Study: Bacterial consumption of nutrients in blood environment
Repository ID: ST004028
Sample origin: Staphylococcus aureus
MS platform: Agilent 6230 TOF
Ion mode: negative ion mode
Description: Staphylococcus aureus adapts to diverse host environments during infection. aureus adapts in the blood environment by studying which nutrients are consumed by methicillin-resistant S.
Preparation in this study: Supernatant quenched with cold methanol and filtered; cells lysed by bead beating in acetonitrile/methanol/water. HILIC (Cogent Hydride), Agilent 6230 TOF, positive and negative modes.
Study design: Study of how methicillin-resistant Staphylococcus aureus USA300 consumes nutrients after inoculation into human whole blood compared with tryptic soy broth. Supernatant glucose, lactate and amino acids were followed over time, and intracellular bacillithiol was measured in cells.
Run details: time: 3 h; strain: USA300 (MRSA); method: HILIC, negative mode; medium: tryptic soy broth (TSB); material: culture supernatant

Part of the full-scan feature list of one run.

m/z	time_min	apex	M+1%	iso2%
1021.636	14.48	8.5e3	-	-
90.136	14.49	1.2e4	-	-
174.979	14.49	7.5e3	-	-
176.826	14.54	6.8e3	-	-
357.025	14.58	7.6e3	-	-
210.961	14.59	2.9e4	-	-
253.828	14.64	6.9e3	-	-
111.866	14.73	9.3e3	-	-
90.132	14.79	1.2e4	-	-
241.826	14.79	7.0e3	-	-
213.879	14.79	6.8e3	-	-
63.984	14.86	9.8e3	-	-
357.023	14.86	7.7e3	-	-
212.964	14.86	7.7e3	-	-
168.949	14.94	6.1e3	-	-
210.960	14.96	2.7e4	-	-
90.135	14.99	1.1e4	-	-
209.833	15.01	1.6e4	-	-
236.965	15.01	9.8e3	-	-
111.866	15.04	9.3e3	-	-
357.023	15.04	7.6e3	-	-
228.977	15.06	2.1e4	-	-
210.967	15.08	2.6e4	-	-
252.982	15.08	7.7e3	-	-
265.851	15.09	1.1e4	-	-
137.006	15.13	6.7e3	-	-
212.962	15.16	6.9e3	-	-
90.136	15.19	1.2e4	-	-
478.955	15.19	6.1e3	-	-
164.936	15.21	9.4e3	-	-
210.961	15.26	2.9e4	-	-
164.940	15.33	9.8e3	-	-
358.926	15.36	1.5e4	-	-
197.807	15.38	3.8e4	-	-
154.892	15.38	7.0e3	-	-
296.973	15.38	6.9e3	-	-
261.813	15.38	6.4e3	-	-
172.830	15.39	4.3e4	-	-
236.966	15.39	1.0e4	-	-
298.901	15.39	6.8e3	-	-
